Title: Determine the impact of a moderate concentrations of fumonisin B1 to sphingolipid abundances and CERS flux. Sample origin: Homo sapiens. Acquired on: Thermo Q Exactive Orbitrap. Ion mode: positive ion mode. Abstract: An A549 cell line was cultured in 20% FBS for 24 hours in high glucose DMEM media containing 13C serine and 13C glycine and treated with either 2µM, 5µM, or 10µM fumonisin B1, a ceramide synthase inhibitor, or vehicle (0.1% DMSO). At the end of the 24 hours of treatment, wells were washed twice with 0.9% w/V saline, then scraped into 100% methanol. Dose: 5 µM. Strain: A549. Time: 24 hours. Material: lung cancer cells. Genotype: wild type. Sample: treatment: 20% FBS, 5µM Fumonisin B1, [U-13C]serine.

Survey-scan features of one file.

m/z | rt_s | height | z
717.554 | 632 | 1.1e6 | 1
903.497 | 632 | 1.0e6 | 1
897.490 | 632 | 3.9e5 | 1
812.526 | 632 | 3.2e5 | 1
433.331 | 632 | 3.1e5 | -
698.512 | 632 | 2.7e5 | -
1740.041 | 632 | 2.1e5 | 1
667.622 | 632 | 2.0e5 | -
808.513 | 632 | 1.9e5 | -
776.297 | 632 | 1.9e5 | -
739.536 | 632 | 1.7e5 | -
814.560 | 632 | 1.7e5 | -
833.505 | 632 | 1.6e5 | -
722.533 | 632 | 1.4e5 | -
682.460 | 633 | 8.7e5 | 1
888.576 | 633 | 2.9e5 | 1
793.323 | 633 | 1.5e5 | -
758.286 | 633 | 9.5e5 | 1
687.415 | 633 | 3.0e5 | 1
542.324 | 633 | 2.9e5 | -
893.531 | 633 | 2.0e5 | 1
798.279 | 633 | 1.5e5 | -
811.523 | 634 | 5.8e5 | -
864.576 | 634 | 2.2e5 | -
1181.753 | 634 | 2.0e5 | 1
699.515 | 634 | 1.6e5 | -
961.456 | 634 | 1.5e5 | -
760.513 | 634 | 5.4e5 | 1
785.506 | 634 | 5.0e5 | -
608.465 | 634 | 4.7e5 | 1
804.612 | 634 | 2.9e5 | 1
807.486 | 634 | 2.1e5 | -
782.494 | 634 | 1.8e5 | 1
787.523 | 635 | 1.5e6 | 1
750.565 | 635 | 4.3e5 | -
809.504 | 635 | 4.1e5 | 1
784.514 | 635 | 2.9e5 | -
764.544 | 635 | 1.7e5 | -
774.281 | 636 | 9.7e5 | 1
931.533 | 636 | 4.6e5 | 1
776.580 | 636 | 4.5e5 | 1
746.250 | 636 | 1.7e5 | -
769.499 | 636 | 1.6e5 | -
910.553 | 636 | 1.6e5 | -
1295.216 | 636 | 1.5e5 | -
744.234 | 636 | 1.4e5 | -
791.308 | 636 | 6.5e5 | 1
872.528 | 636 | 3.6e5 | 1
840.559 | 636 | 1.4e5 | -
828.565 | 637 | 1.5e6 | 1
926.576 | 637 | 9.5e5 | 1
872.658 | 637 | 6.5e5 | 1
698.455 | 637 | 3.9e5 | 1
679.449 | 637 | 1.6e5 | -
554.515 | 637 | 1.5e5 | -
649.519 | 637 | 9.9e5 | 1
690.508 | 637 | 5.0e5 | 1
686.182 | 637 | 2.7e5 | 1
1249.739 | 637 | 1.7e5 | -
805.538 | 637 | 1.6e5 | -
934.787 | 637 | 1.4e5 | -
929.513 | 638 | 1.0e6 | 1
681.428 | 638 | 7.5e5 | 1
661.438 | 638 | 2.7e5 | -
1735.089 | 638 | 2.6e5 | 1
847.548 | 638 | 1.4e5 | -
634.481 | 638 | 8.3e5 | -
923.505 | 638 | 5.5e5 | 1
1792.075 | 638 | 5.1e5 | 1
1787.119 | 638 | 3.1e5 | 1
1770.086 | 638 | 2.5e5 | 1
1730.134 | 638 | 1.9e5 | 1
829.539 | 638 | 1.8e5 | -
788.544 | 638 | 1.7e5 | -
626.216 | 638 | 1.6e5 | -
1648.067 | 638 | 1.6e5 | -
865.579 | 638 | 1.4e5 | -
592.321 | 639 | 4.0e5 | -
334.186 | 639 | 1.9e5 | -
664.457 | 639 | 1.5e5 | -
1638.085 | 639 | 4.8e5 | 1
837.538 | 639 | 4.8e5 | -
339.289 | 639 | 2.8e5 | -
797.508 | 639 | 2.8e5 | 1
840.576 | 639 | 2.6e5 | -
1660.068 | 639 | 2.4e5 | 1
1561.089 | 639 | 2.2e5 | 1
752.539 | 639 | 1.9e5 | -
775.525 | 640 | 1.1e6 | 1
751.522 | 640 | 8.6e5 | -
635.484 | 640 | 3.3e5 | -
824.580 | 640 | 1.6e5 | -
732.234 | 640 | 1.5e5 | -
749.515 | 640 | 1.4e5 | -
776.297 | 640 | 1.5e6 | 1
563.503 | 641 | 6.3e5 | 1
798.279 | 641 | 3.6e5 | -
1226.809 | 642 | 3.1e5 | 1
477.467 | 642 | 2.5e5 | -
838.542 | 642 | 2.4e5 | -
780.539 | 642 | 1.6e6 | 1
886.580 | 642 | 5.4e5 | 1
662.512 | 642 | 5.0e5 | 1
706.538 | 642 | 2.8e5 | -
716.463 | 642 | 2.5e5 | -
773.504 | 642 | 1.9e5 | -
930.849 | 642 | 1.7e5 | -
1647.071 | 642 | 1.7e5 | -
867.578 | 643 | 2.6e5 | -
724.489 | 643 | 2.2e5 | -
501.464 | 643 | 2.1e5 | -
774.572 | 643 | 2.0e5 | -
718.219 | 643 | 2.0e5 | -
858.280 | 643 | 1.7e5 | -
479.482 | 643 | 1.4e6 | 1
496.509 | 643 | 8.8e5 | 1
567.528 | 643 | 4.8e5 | -
784.513 | 643 | 4.0e5 | 1
871.531 | 643 | 3.0e5 | -
849.549 | 643 | 2.7e5 | -
748.512 | 643 | 2.7e5 | -
462.146 | 643 | 2.2e5 | -
523.472 | 643 | 1.9e5 | -
802.520 | 643 | 1.7e5 | -
748.544 | 643 | 1.5e5 | -
740.548 | 644 | 1.1e6 | 1
861.549 | 644 | 5.4e5 | -
547.509 | 644 | 2.6e5 | -
1617.176 | 644 | 2.5e5 | 1
935.594 | 644 | 2.1e5 | -
788.297 | 644 | 1.9e5 | -
1502.070 | 644 | 1.8e5 | -
777.583 | 644 | 1.8e5 | -
811.519 | 644 | 1.8e5 | -
854.647 | 644 | 8.8e5 | -
589.519 | 644 | 8.4e5 | 1
866.575 | 644 | 4.0e5 | -
495.526 | 644 | 3.1e5 | -
429.089 | 644 | 2.5e5 | -
774.505 | 644 | 2.4e5 | -
445.120 | 644 | 2.2e5 | -
734.569 | 644 | 2.0e5 | 1
1733.284 | 644 | 1.9e5 | -
603.525 | 644 | 1.7e5 | -
704.203 | 644 | 1.5e5 | -
930.597 | 644 | 1.5e5 | -
863.555 | 644 | 1.4e5 | -
366.373 | 645 | 1.5e6 | 1
893.609 | 645 | 4.5e5 | 1
823.297 | 645 | 4.3e5 | 1
876.629 | 645 | 4.1e5 | -
836.636 | 645 | 2.4e5 | -
912.568 | 645 | 2.2e5 | -
833.514 | 645 | 1.8e5 | -
531.547 | 645 | 1.8e5 | -
549.524 | 645 | 5.0e5 | -
552.507 | 645 | 3.6e5 | -
551.540 | 645 | 2.7e5 | -
778.637 | 645 | 2.2e5 | 1
569.569 | 645 | 1.9e5 | -
1762.175 | 645 | 1.9e5 | 1
873.774 | 645 | 1.8e5 | -
388.355 | 645 | 1.8e5 | -
778.504 | 645 | 1.6e5 | -
800.580 | 645 | 1.5e5 | -
533.529 | 645 | 1.5e5 | -
582.582 | 645 | 1.5e5 | -
791.307 | 646 | 1.5e6 | 1
796.263 | 646 | 4.6e5 | 1
763.666 | 646 | 4.2e5 | 1
933.547 | 646 | 3.6e5 | 1
728.295 | 646 | 2.1e5 | -
512.531 | 646 | 1.7e5 | -
914.575 | 646 | 1.6e5 | -
911.565 | 646 | 3.0e5 | -
811.559 | 646 | 1.5e5 | -
621.582 | 646 | 1.4e5 | -
551.503 | 647 | 8.8e5 | -
568.566 | 647 | 4.9e5 | -
573.522 | 647 | 4.2e5 | 1
714.279 | 647 | 4.0e5 | -
531.514 | 647 | 2.6e5 | -
792.572 | 647 | 1.8e5 | -
638.608 | 647 | 1.7e5 | -
637.519 | 647 | 1.6e5 | -
532.517 | 647 | 1.5e5 | -
895.531 | 647 | 8.6e5 | 1
736.527 | 647 | 3.2e5 | 1
761.503 | 647 | 2.7e5 | -
912.595 | 647 | 1.8e5 | -
841.555 | 647 | 1.8e5 | -
739.522 | 648 | 1.1e6 | 1
873.549 | 648 | 8.0e5 | 1
681.455 | 648 | 7.7e5 | 1
739.506 | 648 | 7.4e5 | 1
566.551 | 648 | 3.3e5 | -
736.513 | 648 | 2.8e5 | 1
711.475 | 648 | 2.0e5 | -
917.513 | 648 | 1.8e5 | -
890.575 | 648 | 1.6e6 | 1
650.512 | 648 | 6.1e5 | 1
623.386 | 648 | 5.5e5 | 1
777.538 | 648 | 5.2e5 | -
695.444 | 648 | 4.9e5 | 1
737.502 | 648 | 3.0e5 | 1
550.527 | 648 | 2.5e5 | -
858.279 | 648 | 2.3e5 | -
857.501 | 648 | 1.7e5 | -
762.663 | 649 | 7.8e5 | -
835.520 | 649 | 7.5e5 | 1
790.312 | 649 | 4.0e5 | -
845.553 | 649 | 3.5e5 | 1
772.302 | 649 | 3.1e5 | -
671.384 | 649 | 2.3e5 | -
708.554 | 649 | 2.0e5 | -
709.459 | 649 | 2.0e5 | -
931.527 | 649 | 1.6e5 | -
876.801 | 649 | 1.5e5 | -
734.526 | 649 | 1.5e5 | -
660.489 | 649 | 1.4e5 | -
810.528 | 649 | 1.1e6 | 1
666.428 | 649 | 8.8e5 | 1
801.539 | 649 | 7.1e5 | 1
807.557 | 649 | 5.8e5 | -
593.339 | 649 | 4.8e5 | -
585.524 | 649 | 3.7e5 | 1
748.571 | 649 | 3.0e5 | 1
748.546 | 649 | 1.6e5 | -
862.581 | 649 | 1.5e5 | -
709.609 | 650 | 1.0e6 | -
1024.678 | 650 | 4.1e5 | 1
756.554 | 650 | 3.1e5 | 1
800.588 | 650 | 2.4e5 | -
645.392 | 650 | 2.4e5 | -
760.301 | 650 | 2.1e5 | -
629.541 | 650 | 2.0e5 | -
537.276 | 650 | 2.0e5 | -
883.531 | 650 | 7.7e5 | 1
771.527 | 650 | 3.3e5 | -
447.347 | 650 | 3.2e5 | -
750.504 | 650 | 3.1e5 | -
619.566 | 650 | 1.9e5 | -
559.494 | 650 | 1.7e5 | -
627.362 | 651 | 1.5e6 | 1
806.554 | 651 | 9.2e5 | -
668.465 | 651 | 7.7e5 | 1
881.513 | 651 | 4.2e5 | 1
649.344 | 651 | 2.1e5 | -
878.575 | 651 | 1.7e6 | 1
861.551 | 651 | 6.8e5 | 1
469.365 | 651 | 4.8e5 | -
996.802 | 651 | 4.5e5 | -
1541.061 | 651 | 4.3e5 | 1
644.389 | 651 | 4.2e5 | -
688.527 | 651 | 3.8e5 | 1
506.442 | 651 | 1.8e5 | -
789.538 | 652 | 1.4e6 | 1
512.472 | 652 | 1.1e6 | 1
500.472 | 652 | 3.8e5 | -
899.565 | 652 | 3.5e5 | 1
742.478 | 652 | 3.4e5 | -
786.529 | 652 | 3.2e5 | -
1594.961 | 652 | 3.0e5 | 1
470.368 | 652 | 2.5e5 | -
840.557 | 652 | 2.4e5 | -
708.535 | 652 | 2.1e5 | -
875.503 | 652 | 2.0e5 | -
1698.080 | 652 | 1.8e5 | -
798.530 | 652 | 1.8e5 | -
795.557 | 652 | 1.5e5 | -
797.530 | 652 | 1.5e5 | -
789.471 | 653 | 1.1e6 | 1
728.295 | 653 | 3.2e5 | -
921.546 | 653 | 2.0e5 | -
811.519 | 653 | 1.6e5 | -
426.430 | 653 | 1.6e5 | -
625.595 | 653 | 1.5e5 | -
639.535 | 653 | 7.5e5 | 1
1602.080 | 653 | 7.0e5 | 1
916.591 | 653 | 6.3e5 | 1
1599.918 | 653 | 4.5e5 | 1
1212.803 | 653 | 3.5e5 | 1
800.520 | 653 | 3.5e5 | -
550.491 | 653 | 3.0e5 | -
756.290 | 653 | 2.6e5 | -
658.238 | 653 | 2.2e5 | -
800.461 | 653 | 2.1e5 | -
480.486 | 653 | 1.9e5 | -
532.466 | 653 | 1.8e5 | -
1599.068 | 653 | 1.7e5 | 1
1195.795 | 653 | 1.5e5 | -
723.592 | 654 | 3.5e5 | -
803.494 | 654 | 3.4e5 | -
1577.932 | 654 | 3.0e5 | 1
1624.064 | 654 | 3.0e5 | -
1601.077 | 654 | 2.8e5 | -
714.279 | 654 | 2.8e5 | -
664.491 | 654 | 2.1e5 | -
366.139 | 654 | 1.7e5 | -
784.510 | 654 | 1.4e6 | -
809.501 | 654 | 5.6e5 | 1
871.570 | 654 | 5.0e5 | 1
888.596 | 654 | 2.8e5 | -
1553.060 | 654 | 2.4e5 | -
1263.830 | 654 | 2.3e5 | 1
805.323 | 654 | 2.0e5 | -
743.482 | 654 | 2.0e5 | -
565.519 | 654 | 1.9e5 | -
934.786 | 654 | 1.7e5 | -
1530.069 | 655 | 1.1e6 | 1
1527.060 | 655 | 9.0e5 | 1
789.972 | 655 | 8.4e5 | 2
657.235 | 655 | 6.8e5 | -
960.532 | 655 | 5.4e5 | 2
611.540 | 655 | 4.5e5 | 1
721.585 | 655 | 4.4e5 | -
756.702 | 655 | 3.6e5 | -
774.504 | 655 | 1.9e5 | -
605.375 | 655 | 1.9e5 | -
1551.051 | 655 | 1.6e5 | -
661.438 | 655 | 9.3e5 | 1
788.296 | 655 | 4.9e5 | 1
1469.055 | 655 | 3.1e5 | 1
662.475 | 655 | 2.9e5 | -
760.717 | 655 | 2.4e5 | -
876.802 | 655 | 1.8e5 | -
1549.041 | 655 | 1.6e5 | -
776.297 | 656 | 1.7e6 | 1
758.286 | 656 | 1.3e6 | 1
785.513 | 656 | 7.9e5 | 1
1514.065 | 656 | 7.0e5 | 1
736.491 | 656 | 4.3e5 | -
1552.052 | 656 | 4.1e5 | -
962.037 | 656 | 2.7e5 | -
583.508 | 656 | 2.5e5 | -
798.278 | 656 | 2.4e5 | -
806.492 | 656 | 2.1e5 | -
1536.046 | 656 | 1.9e5 | -
521.457 | 656 | 1.8e5 | -
793.496 | 656 | 1.4e5 | -
702.435 | 656 | 1.4e5 | -
749.532 | 656 | 1.2e6 | 1
924.270 | 656 | 8.8e5 | 1
676.527 | 656 | 4.7e5 | -
1537.051 | 656 | 3.0e5 | -
831.557 | 656 | 2.5e5 | -
787.489 | 656 | 2.3e5 | -
1409.041 | 656 | 2.1e5 | -
1454.050 | 656 | 1.8e5 | -
771.514 | 657 | 1.8e6 | 1
1512.057 | 657 | 2.8e5 | 1
927.821 | 657 | 2.1e5 | -
1628.096 | 657 | 1.0e6 | 1
711.541 | 657 | 9.7e5 | 1
932.614 | 657 | 3.9e5 | 1
580.529 | 657 | 3.4e5 | -
1625.078 | 657 | 3.2e5 | 1
1635.075 | 657 | 2.6e5 | -
789.524 | 657 | 2.2e5 | -
902.578 | 658 | 1.1e6 | 1
1645.127 | 658 | 2.8e5 | 1
738.543 | 658 | 2.6e5 | -
605.551 | 658 | 2.0e5 | -
814.604 | 658 | 1.1e6 | 1
852.553 | 658 | 8.8e5 | 1
752.580 | 658 | 3.6e5 | -
738.647 | 658 | 3.3e5 | -
819.559 | 658 | 2.3e5 | 1
1568.082 | 658 | 2.2e5 | -
576.507 | 658 | 1.6e5 | -
933.546 | 659 | 7.6e5 | 1
714.505 | 659 | 4.3e5 | -
667.562 | 659 | 3.2e5 | -
1556.085 | 659 | 2.8e5 | -
454.108 | 659 | 2.4e5 | -
866.573 | 659 | 1.7e5 | -
647.422 | 659 | 1.7e6 | 1
719.569 | 659 | 1.0e6 | 1
912.569 | 659 | 6.7e5 | -
692.593 | 659 | 6.3e5 | -
674.583 | 659 | 6.2e5 | -
926.817 | 659 | 5.0e5 | -
997.805 | 659 | 4.2e5 | -
495.526 | 659 | 3.9e5 | -
1591.080 | 659 | 3.8e5 | 1
1674.080 | 659 | 3.4e5 | -
1773.109 | 659 | 3.2e5 | -
728.296 | 659 | 3.1e5 | -
512.531 | 659 | 2.5e5 | -
368.425 | 659 | 1.9e5 | -
1580.157 | 660 | 4.3e5 | -
1767.147 | 660 | 9.0e5 | 1
1649.086 | 660 | 7.6e5 | 1
1692.131 | 660 | 6.5e5 | 1
1815.150 | 660 | 5.1e5 | 1
795.548 | 660 | 5.0e5 | -
1750.118 | 660 | 4.9e5 | 1
532.465 | 660 | 2.7e5 | -
1454.874 | 660 | 2.4e5 | -
1820.101 | 660 | 2.3e5 | -
